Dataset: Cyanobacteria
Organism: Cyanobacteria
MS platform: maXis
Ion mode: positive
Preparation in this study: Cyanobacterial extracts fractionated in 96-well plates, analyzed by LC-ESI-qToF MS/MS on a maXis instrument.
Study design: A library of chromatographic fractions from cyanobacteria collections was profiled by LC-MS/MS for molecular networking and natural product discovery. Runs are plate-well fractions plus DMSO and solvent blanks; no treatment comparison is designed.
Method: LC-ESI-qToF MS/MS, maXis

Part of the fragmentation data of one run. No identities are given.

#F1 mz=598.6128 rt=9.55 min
596.4214	100
595.9261	69
581.6331	52
581.4411	55
579.6336	59
578.5010	52
395.9013	57
327.2221	53
298.2995	59
298.0899	50
278.0751	55
276.0414	64
253.1403	50
243.1572	62
243.1013	58
242.1064	56
235.1257	50
226.9499	90

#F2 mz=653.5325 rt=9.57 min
651.4537	27
636.2911	38
635.2886	44
594.3098	27
593.2780	56
576.2709	28
566.2878	73
552.2693	55
550.2888	45
549.2852	100
522.2913	31
504.2498	29
503.2408	65
466.2309	39
465.2321	45
451.2171	38
422.2445	60
421.2341	30

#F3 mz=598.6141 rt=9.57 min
595.9196	73
587.4068	60
586.5246	62
578.5306	99
562.8842	55
527.1790	55
483.1935	52
339.2894	68
313.2729	71
298.3205	59
276.1641	69
257.2475	62
254.1388	72
235.1355	57
230.1097	62
226.9526	100
219.0650	62
148.0881	60

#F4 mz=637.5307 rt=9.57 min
634.4299	26
619.2935	33
574.2469	34
573.2460	33
565.2809	74
564.2672	33
546.2556	58
545.2533	100
535.2698	45
503.2541	26
446.2173	35
430.9143	34
422.2367	43
362.9238	60
277.1789	36
226.9523	46
158.9606	44
155.9706	25

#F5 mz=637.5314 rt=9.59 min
635.3525	20
573.2527	39
565.2806	47
564.2630	35
547.2614	21
546.2560	53
545.2560	100
535.2625	41
505.2592	25
504.2498	20
503.2448	35
459.2136	31
430.9119	27
422.2448	23
363.9354	21
226.9507	41
163.1538	21
158.9594	23

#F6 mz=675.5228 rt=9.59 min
673.2857	13
642.4301	9
616.2593	19
615.2570	9
599.2563	14
573.2851	11
564.4334	11
550.2875	26
549.2831	100
521.2915	13
503.2476	15
499.2071	10
475.2132	9
443.2215	13
317.8630	11
263.1242	9
226.9466	11
184.8939	9

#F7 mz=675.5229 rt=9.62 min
631.2861	21
616.2598	27
599.2692	29
588.2679	19
587.2668	23
571.2673	34
566.2791	22
550.2879	30
549.2838	100
542.3007	22
540.3096	23
539.3192	19
539.2073	19
501.2328	19
498.2075	24
420.2296	28
404.9218	30
158.9668	28

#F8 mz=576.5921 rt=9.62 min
574.4999	70
573.9094	77
573.4234	89
573.4023	82
566.9131	86
550.2946	88
539.2166	79
494.1237	73
442.8552	82
408.2060	70
362.9514	73
358.2733	71
238.9125	100
226.9532	79
198.9842	70
177.1145	100
169.1012	75
158.9657	100

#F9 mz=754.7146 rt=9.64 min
753.0065	29
752.4635	28
752.3782	35
711.3721	52
709.4037	51
708.3958	65
680.4050	38
669.3657	31
668.3690	32
628.3374	27
462.2255	43
445.2356	26
369.2149	26
314.2975	28
278.1918	26
242.9255	25
226.9482	100
54.9341	25

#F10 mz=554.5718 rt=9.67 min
552.9239	87
552.3879	83
552.1214	76
548.8626	100
543.8904	100
543.3847	91
524.3693	80
495.1164	74
483.3781	93
464.5089	74
464.1659	94
442.1283	74
298.9193	78
285.8948	98
282.2793	89
247.0113	85
209.0339	76
144.0769	89

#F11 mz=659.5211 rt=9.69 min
657.2831	16
642.2745	27
641.2692	55
628.2602	36
627.2523	44
619.2919	16
615.2957	19
601.2732	22
600.3212	17
600.2689	45
599.2618	100
583.2687	20
541.2230	19
540.2126	23
537.2231	24
526.1948	24
521.1920	16
509.1913	16

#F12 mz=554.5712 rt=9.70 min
552.9072	62
552.4067	66
551.6268	83
547.7491	55
544.8841	56
543.3743	100
536.5692	56
510.0019	58
505.7730	59
490.2756	59
417.2381	72
352.8927	56
333.1748	78
314.2379	58
280.8903	56
232.1339	81
211.0873	81
200.9545	77

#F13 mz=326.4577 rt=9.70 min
324.3206	28
309.3330	32
275.1471	39
261.8933	28
257.2676	94
256.2635	100
240.1015	21
227.0536	28
200.1964	32
116.1015	30
102.0842	35
90.9744	35

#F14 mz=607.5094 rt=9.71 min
605.4256	6
579.2923	9
576.3765	6
575.2653	6
549.2762	8
548.2723	41
547.2711	100
519.2402	10
505.2245	14
487.2452	7
462.2350	7
461.2340	15
460.2254	13
459.2165	9
447.2142	13
445.2280	7
431.1856	6
226.9486	10

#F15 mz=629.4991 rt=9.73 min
627.4853	100
627.3557	71
581.2941	65
561.7952	79
530.3508	67
443.8328	70
431.9078	65
424.8242	73
354.8925	73
304.3589	76
279.8840	68
265.2466	62
261.1435	64
220.9277	73
202.8828	77
189.9091	88
175.9544	61
167.0661	68

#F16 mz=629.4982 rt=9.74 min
626.3988	77
586.2217	90
560.4703	73
516.7554	74
448.0514	100
358.9109	69
355.0723	68
346.1674	69
330.8613	98
304.1609	79
288.0655	73
270.2509	79
259.1279	87
236.1896	68
217.1199	76
209.1143	76
143.0849	66
121.1140	94

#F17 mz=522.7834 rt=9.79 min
520.8891	40
520.5598	40
500.9958	49
481.1450	39
478.4862	37
472.9915	43
404.1926	40
384.2346	36
337.2660	45
320.8641	73
271.3197	53
270.3140	100
270.2837	36
268.2885	37
222.1360	44
220.9306	35
197.2119	40
186.9264	51

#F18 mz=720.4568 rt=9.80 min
718.7701	59
718.6281	57
718.4456	54
689.1976	49
688.1735	100
680.2137	40
663.1962	45
661.1844	55
660.1802	54
642.1295	45
633.5410	53
589.0981	62
576.4108	46
562.1253	41
432.2841	44
371.2560	43
227.2004	45
158.9635	41

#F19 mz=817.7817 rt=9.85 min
815.4626	54
814.4939	100
800.4769	54
782.5270	47
781.5135	57
769.4582	42
767.4480	42
696.3921	49
655.8318	44
556.7040	46
504.2887	46
493.4532	55
467.5364	49
467.1978	44
389.1967	43
295.0583	41
226.9536	85
161.0919	44

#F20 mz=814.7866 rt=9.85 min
812.4764	44
781.5129	100
767.0897	48
674.3829	45
608.8936	44
579.2974	44
567.4031	46
540.8991	45
465.2085	42
451.2757	52
439.2212	42
429.2448	42
359.1640	51
252.8789	49
226.9510	57
207.1739	47
176.0337	48
158.9649	48

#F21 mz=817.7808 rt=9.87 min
815.5087	57
814.4854	82
802.7105	37
783.5192	42
782.5120	100
781.5140	67
696.4113	41
695.4104	61
518.0323	42
504.2813	41
488.2819	38
364.8087	36
362.9260	37
316.0714	43
277.1809	40
268.1160	38
227.9541	41
207.1452	36

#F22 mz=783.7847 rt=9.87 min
780.5765	56
779.5682	33
766.4936	39
765.4857	28
748.5481	24
747.5303	82
746.1270	21
741.8121	21
695.4209	25
663.3903	22
551.3458	21
524.2510	22
504.2171	20
472.2537	25
397.2461	25
295.9647	24
265.2532	20
226.9515	100

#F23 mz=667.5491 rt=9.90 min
665.3281	31
649.2982	44
593.2764	27
576.2767	23
575.2636	25
567.2873	30
566.9001	32
566.2874	100
565.2805	45
551.2546	23
550.2886	35
549.2805	86
522.2874	31
521.3022	49
503.2430	65
491.1976	27
465.2246	67
420.2237	23

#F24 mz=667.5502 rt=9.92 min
664.4191	100
593.2764	40
575.2556	58
567.2891	48
566.2859	91
565.2748	36
551.2639	42
550.2841	99
549.2849	85
537.2432	58
522.2883	47
492.2073	53
479.2459	46
465.2319	38
452.2252	34
449.2818	39
422.2422	40
226.9534	44

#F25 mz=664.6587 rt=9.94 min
662.5030	18
661.4976	18
661.4479	24
593.2737	19
576.2686	18
566.2867	51
551.2616	18
549.2835	17
520.1372	27
503.2420	19
476.3041	19
475.3019	84
465.2193	18
449.2820	100
430.9102	18
362.9267	19
226.9506	45
158.9631	19

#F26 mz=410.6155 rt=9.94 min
408.3160	54
394.3517	49
392.3362	100
391.3335	70
372.1587	43
371.3784	47
371.1699	64
370.0030	49
369.3679	42
343.1322	72
293.2252	59
252.9921	41
250.1641	50
219.8995	50
197.1307	46
196.1178	52
181.1202	51
143.1396	43

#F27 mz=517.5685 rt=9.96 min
515.3601	100
475.7733	34
469.9276	32
453.2933	41
407.7242	32
351.1868	37
328.8516	33
301.1765	31
287.1541	34
259.1660	32
254.1357	31
249.1421	32
242.9310	52
236.1313	32
224.9382	33
215.0692	32
209.0997	32
147.0753	32

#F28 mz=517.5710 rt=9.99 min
515.4127	59
515.3685	100
514.3968	63
514.2995	52
513.8102	71
452.1802	51
446.8770	62
443.9583	66
426.5030	52
352.2395	58
251.1187	69
243.9414	92
242.9282	51
193.0341	67
188.9040	69
146.1141	52
142.9492	56
139.0741	59

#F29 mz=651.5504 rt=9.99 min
648.4305	20
633.3091	30
593.2646	12
588.2688	34
587.2645	35
580.2978	17
578.2902	23
561.2786	12
560.2712	33
559.2712	100
551.2812	13
550.2914	18
549.2856	33
503.2420	25
485.2300	21
460.2222	16
422.2451	12
378.8977	14

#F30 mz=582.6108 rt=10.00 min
580.9196	78
580.4113	91
580.3155	64
579.3199	62
553.3982	66
518.3918	69
517.3878	91
512.8229	64
445.2884	64
437.8414	78
430.9156	100
396.7897	62
308.8744	61
299.0981	61
282.2825	67
182.8947	70
176.1074	81
117.0923	61

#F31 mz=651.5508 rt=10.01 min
635.3149	11
634.3076	20
633.3046	54
605.2802	14
588.2685	16
587.2654	26
579.2922	18
578.2859	11
561.2763	10
560.2750	41
559.2709	100
549.2859	11
531.2383	8
503.2447	20
485.2286	8
477.2285	11
421.2397	10
263.1209	11

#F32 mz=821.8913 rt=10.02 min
785.9081	72
667.3472	73
657.3661	63
651.3021	68
618.7414	73
559.2888	100
537.7773	64
486.3619	65
414.8595	65
414.4908	60
413.2601	60
362.9205	72
332.1657	80
269.1562	65
265.9632	61
243.9280	68
184.8862	71
163.9915	63

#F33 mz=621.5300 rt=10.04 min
620.0085	14
619.4274	15
619.2853	13
618.4333	14
564.2597	14
550.2868	23
549.2889	44
548.2689	54
547.2686	100
520.2422	13
519.2453	15
473.2236	19
461.2297	41
460.2194	16
448.2196	12
434.2414	17
431.2751	28
405.2582	32

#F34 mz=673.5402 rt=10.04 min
669.4655	35
655.3037	42
627.2623	100
599.3208	64
599.2651	46
587.2589	36
584.2653	37
524.1039	37
521.2470	37
517.2704	34
472.8903	35
390.8147	41
255.1612	35
251.1562	37
226.9479	59
175.0604	35
172.1084	33
161.0233	35

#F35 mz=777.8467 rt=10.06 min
775.4226	29
774.4590	36
675.3478	28
644.2867	81
643.2887	100
575.1254	28
533.3924	30
507.1468	28
472.2642	90
399.0994	27
362.9243	32
306.8969	33
290.1052	27
273.1796	34
272.2036	31
242.9233	33
226.9480	85
158.9653	26

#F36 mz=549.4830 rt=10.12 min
547.3428	34
547.2689	33
522.2898	49
521.2933	100
521.2460	30
520.2473	25
473.1963	25
462.2356	22
461.2310	56
449.2678	22
448.2592	24
447.2162	32
436.2564	47
435.2595	52
434.2472	46
434.2106	40
433.2020	23
166.9442	22

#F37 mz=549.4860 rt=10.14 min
547.4278	17
547.3551	17
547.2575	32
547.1531	18
546.4273	22
522.2899	69
521.2921	100
520.2402	36
517.2513	20
474.2392	19
461.2279	26
448.2547	18
448.2225	23
447.2175	40
436.2519	22
435.2511	69
434.2386	36
433.2434	27

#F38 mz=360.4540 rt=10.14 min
358.2485	13
358.2101	16
358.1761	13
341.2362	16
332.8669	14
331.7606	15
328.1946	12
314.1577	19
294.9316	13
258.1147	15
226.9482	100
198.9915	12
179.0946	15
158.9626	37
158.0190	20
119.0829	17
116.0194	15
112.1197	13

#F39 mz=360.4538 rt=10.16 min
358.3597	16
358.2033	9
340.3474	11
339.1660	11
320.0536	9
317.1660	11
227.9459	11
226.9508	100
223.1257	8
221.2216	8
181.8425	9
179.0572	10
159.0336	8
158.9632	51
152.0628	10
106.0844	12
84.9978	8

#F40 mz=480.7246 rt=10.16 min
478.5385	65
478.3253	72
477.3031	65
442.3628	90
441.8147	82
396.2474	70
369.7971	68
363.4117	67
348.8835	73
348.0811	72
256.2668	98
242.2814	67
229.2757	80
195.1644	87
187.0200	100
162.9393	73
158.9558	63
128.9507	68

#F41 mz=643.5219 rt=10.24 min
640.9417	87
640.4360	68
637.2729	59
602.2583	50
517.3579	52
507.1483	100
498.9054	55
495.8522	54
489.3600	52
432.2146	54
430.9093	63
346.1167	47
297.0004	59
251.1453	50
236.1084	47
227.0937	49
226.9461	97
90.9718	48

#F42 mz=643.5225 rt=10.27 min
643.5314	75
640.9518	59
640.4354	100
638.2845	61
624.3008	58
612.4165	54
595.0444	52
584.3029	58
555.2461	60
539.2290	56
496.2345	71
444.0233	59
442.8793	78
420.8978	59
404.8589	52
384.4549	61
372.1786	69
226.9455	86

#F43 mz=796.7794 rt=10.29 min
794.5406	22
793.5768	55
793.4885	26
733.5249	26
630.3754	21
592.8042	22
489.2761	25
488.2760	95
487.2785	22
486.2725	100
451.3110	20
450.3008	25
366.1634	21
364.1417	22
349.3160	22
288.2127	20
226.9497	29
158.9700	22

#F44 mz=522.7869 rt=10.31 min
520.5810	77
519.8279	56
481.1767	52
454.9149	70
452.3748	58
388.8483	84
329.0988	58
320.8660	77
303.2262	57
283.2611	52
252.8723	100
211.2014	64
190.8990	54
184.8871	89
182.9070	64
181.0789	55
158.9662	57
122.1248	77

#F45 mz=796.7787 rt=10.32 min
779.4841	14
728.8047	16
710.4173	13
660.8008	15
593.8160	12
561.3527	13
541.7448	12
498.8969	16
488.2755	19
487.2751	20
486.2741	100
479.2929	11
454.2513	11
320.8646	16
252.8766	11
226.9461	25
212.0960	10
131.0063	10

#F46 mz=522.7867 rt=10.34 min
520.5782	100
520.4550	24
500.4856	23
489.3040	28
488.3493	26
464.5218	26
456.8455	33
452.3515	22
400.6817	28
388.8495	39
385.1771	25
320.8619	41
270.3156	51
235.0827	28
232.2812	23
227.2022	24
226.9459	22
184.8879	22

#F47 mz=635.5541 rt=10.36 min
633.4207	9
607.2919	12
564.3007	12
563.3013	26
562.2888	42
561.2869	100
535.2681	9
533.2546	10
498.8980	8
487.2460	6
462.2307	6
461.2344	22
460.2221	10
431.1864	6
430.9153	13
362.9253	22
226.9507	16
158.9636	6

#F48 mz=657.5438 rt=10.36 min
630.3765	33
620.4064	44
586.2881	64
585.2802	81
582.7410	35
555.2276	33
540.2385	79
539.2343	44
538.2349	40
524.8284	73
469.1976	33
466.5245	36
456.8457	39
426.8259	34
388.8500	32
360.3282	36
252.8737	100
226.9535	43

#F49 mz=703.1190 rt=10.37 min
701.4348	48
700.4321	100
699.4830	15
681.8799	11
620.4390	8
568.8276	9
566.8960	19
566.8361	9
498.9013	20
488.2704	8
444.2363	15
438.2018	8
436.3003	10
430.9136	34
362.9277	27
306.8934	8
226.9508	46
158.9613	29

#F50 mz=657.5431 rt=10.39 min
622.8998	68
620.3943	42
604.3519	45
590.8486	46
576.3364	47
566.8882	43
539.2442	54
517.3549	45
482.8727	42
458.8373	48
442.3353	49
439.1437	42
387.1519	41
352.8994	44
321.8552	66
252.8713	41
228.0369	41
226.9505	100

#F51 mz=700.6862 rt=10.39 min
602.2791	28
601.3179	27
577.9952	22
566.8889	26
523.5923	18
498.9021	43
448.1674	20
444.2305	28
430.9131	74
363.9331	18
362.9248	40
350.8576	19
294.9390	39
226.9517	100
215.1064	20
179.1005	20
159.1371	18
158.9645	54

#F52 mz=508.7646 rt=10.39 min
506.3849	43
505.5288	55
491.4722	42
489.4363	40
457.3254	41
439.1537	44
438.2426	41
371.1737	56
369.8140	59
355.2245	49
338.8083	46
335.1774	54
308.8957	39
306.8953	100
289.9857	44
275.0467	46
270.3158	44
226.9441	73

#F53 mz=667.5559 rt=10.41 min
636.2917	14
635.2817	22
608.2990	14
607.2888	18
595.2925	22
594.2812	21
593.2753	100
579.2827	12
550.2887	22
549.2853	45
504.2495	14
503.2419	44
480.2501	28
479.2409	14
465.2285	40
430.9188	13
226.9519	16
158.9612	18

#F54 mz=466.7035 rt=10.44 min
465.2013	62
464.0904	69
458.8753	77
446.3659	90
429.3163	67
427.2978	69
425.3601	75
402.8034	82
385.1769	61
377.9938	74
357.8732	64
259.9087	66
242.2815	82
239.2441	64
236.0172	72
184.8824	69
158.9613	100
136.1045	77

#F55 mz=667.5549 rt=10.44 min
665.4495	23
635.2867	30
609.2973	15
608.2925	28
607.3014	30
595.2798	31
594.2816	33
593.2762	100
575.2557	23
550.2808	26
549.2798	45
504.2413	24
503.2440	53
480.2507	32
466.2261	17
465.2257	29
430.9112	22
158.9632	43

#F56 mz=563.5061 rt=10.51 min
537.3195	17
536.2702	29
535.3033	60
535.2725	69
534.2617	22
507.2720	22
461.2323	46
448.2144	17
447.2144	34
436.2523	19
435.2531	41
433.2428	17
433.2049	19
430.9115	62
362.9243	100
294.9362	32
226.9502	80
158.9619	22

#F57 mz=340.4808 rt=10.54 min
338.6712	30
338.3366	100
300.0425	26
284.2827	26
275.2335	24
273.1445	34
269.9573	25
226.0600	28
145.0804	24
111.1147	32
111.0832	36

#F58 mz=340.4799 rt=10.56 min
338.3393	100
325.1715	28
321.3149	73
303.3051	28
301.0706	29
284.8198	27
275.1940	28
256.8564	26
252.8696	27
212.1998	27
212.0056	30
156.1460	42
142.1260	27
125.0957	27
121.8982	39
111.1189	27
111.0790	28
109.0998	33

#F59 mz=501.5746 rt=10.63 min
499.3523	15
498.4084	6
498.0927	6
495.5727	10
494.5623	6
493.4980	6
430.9185	16
388.8492	12
362.9264	54
321.8623	6
320.8617	9
294.9358	8
261.0356	6
228.9579	9
226.9511	100
184.8882	9
158.9611	17
105.0235	5

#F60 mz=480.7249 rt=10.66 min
478.7373	53
474.1698	37
465.4790	39
441.3011	100
437.4258	39
413.2607	45
412.1450	42
411.1236	50
365.3415	38
353.3094	39
322.1504	39
282.3103	38
263.3325	39
242.9293	38
242.2909	54
228.2645	43
226.9551	80
158.9684	42

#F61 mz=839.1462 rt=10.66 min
837.5499	10
792.7499	10
702.8617	19
634.8806	24
566.8908	24
565.4373	14
490.3021	9
430.9157	26
362.9225	14
361.2718	10
321.1464	9
294.9308	15
292.9572	9
242.9200	10
238.9019	11
226.9502	100
158.9638	22
90.9812	10

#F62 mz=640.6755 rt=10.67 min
637.9659	53
637.5438	55
637.3228	76
623.7720	53
613.1278	53
564.2976	67
560.2963	62
551.4202	49
521.2572	56
501.3971	59
404.9177	51
308.8825	48
288.9250	51
284.2662	49
239.0957	53
227.9550	49
226.9518	100
215.0589	45

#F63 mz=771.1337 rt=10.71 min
768.5663	10
672.2863	11
670.3890	11
568.9022	10
567.8890	9
566.8914	26
543.2230	12
525.8428	10
498.9061	33
430.9108	43
425.4857	9
362.9255	21
292.1679	10
285.2437	10
226.9503	100
226.1143	12
195.0035	11
158.9614	23

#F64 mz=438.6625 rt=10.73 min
436.5161	25
436.2168	23
421.1997	21
398.3786	22
392.7904	24
373.1618	35
371.1656	100
362.3477	20
362.0486	19
329.8721	21
326.8742	27
318.8525	21
304.8051	23
252.8768	20
226.9533	19
168.0182	23
158.9619	23
155.1014	21

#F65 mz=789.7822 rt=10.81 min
786.0605	49
772.4817	72
771.4779	100
753.5211	69
671.6273	45
667.4234	53
543.3353	79
527.8716	43
447.9035	46
445.1519	46
430.9081	55
395.3542	42
362.9542	46
336.9171	48
226.9500	82
158.9639	52
142.9414	42
60.0196	56

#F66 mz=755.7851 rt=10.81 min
753.5612	68
740.5082	44
739.4962	82
738.5061	64
737.5003	100
719.5276	89
712.4001	71
711.3795	76
707.2735	45
689.6043	43
545.3157	43
513.2351	62
498.9021	54
429.3206	42
362.9254	51
293.1352	41
278.1408	44
226.9539	68

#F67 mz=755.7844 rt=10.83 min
753.5400	38
753.4933	54
752.5075	50
739.4988	35
738.5066	63
737.4927	100
719.5257	44
712.3907	38
711.3766	88
709.2125	38
469.2816	34
461.2404	37
362.9437	37
351.2157	33
339.2372	32
235.1240	33
226.9488	69
218.9172	41

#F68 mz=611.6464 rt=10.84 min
609.7716	54
592.5673	52
583.4622	56
582.4004	54
578.3497	62
541.8203	58
516.8439	71
472.9030	100
406.2338	52
373.1393	56
353.3071	58
344.3544	64
330.1980	54
314.3282	57
283.2618	71
226.9518	71
200.9451	52
158.9616	56

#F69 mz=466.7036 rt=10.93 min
465.0066	47
464.5232	49
464.2796	59
430.9222	60
424.4901	49
412.2517	62
397.2005	51
396.8793	48
385.7830	60
302.8217	52
242.2857	99
241.1812	51
227.9531	51
226.9493	100
158.9676	74

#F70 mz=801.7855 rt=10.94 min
787.8529	22
786.4683	35
785.4847	59
784.4832	44
783.4865	35
765.5123	21
634.9164	25
568.9133	27
561.2834	21
524.8465	21
430.9134	73
363.9333	29
362.9238	30
270.9850	22
227.9556	38
226.9492	100
158.9658	31
143.0867	22

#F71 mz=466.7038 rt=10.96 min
464.5103	100
464.2917	54
449.8198	38
430.9753	44
429.3698	43
423.3546	37
383.1527	36
357.1356	39
332.2472	39
308.2995	46
301.1683	53
265.9552	36
263.1523	42
226.9479	75
215.2521	50
207.8920	48
184.8824	44
158.9626	71

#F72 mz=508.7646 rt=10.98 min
507.2638	41
506.5635	64
505.5192	26
505.4228	37
500.5564	28
453.7901	49
441.4981	32
440.1586	44
439.1458	46
415.7653	27
371.1555	29
315.1112	37
306.8917	44
277.2916	26
277.1757	28
226.9456	100
184.8904	33
158.9637	26

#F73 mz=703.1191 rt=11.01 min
699.4894	9
669.9573	14
646.5353	9
566.8903	22
522.7498	9
522.5906	11
521.5676	9
498.8994	16
431.9291	22
430.9122	100
363.9266	9
362.9268	36
242.9207	9
228.9572	8
227.9570	12
226.9488	58
201.1282	8
158.9610	34

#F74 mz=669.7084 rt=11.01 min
667.9604	21
667.4492	18
666.6959	19
638.3245	17
623.3762	18
608.8945	18
577.6312	18
566.9099	24
509.1364	18
498.9053	18
438.4931	17
430.9088	54
395.2354	17
362.9268	50
352.8243	18
278.2602	18
226.9498	100
158.9618	24
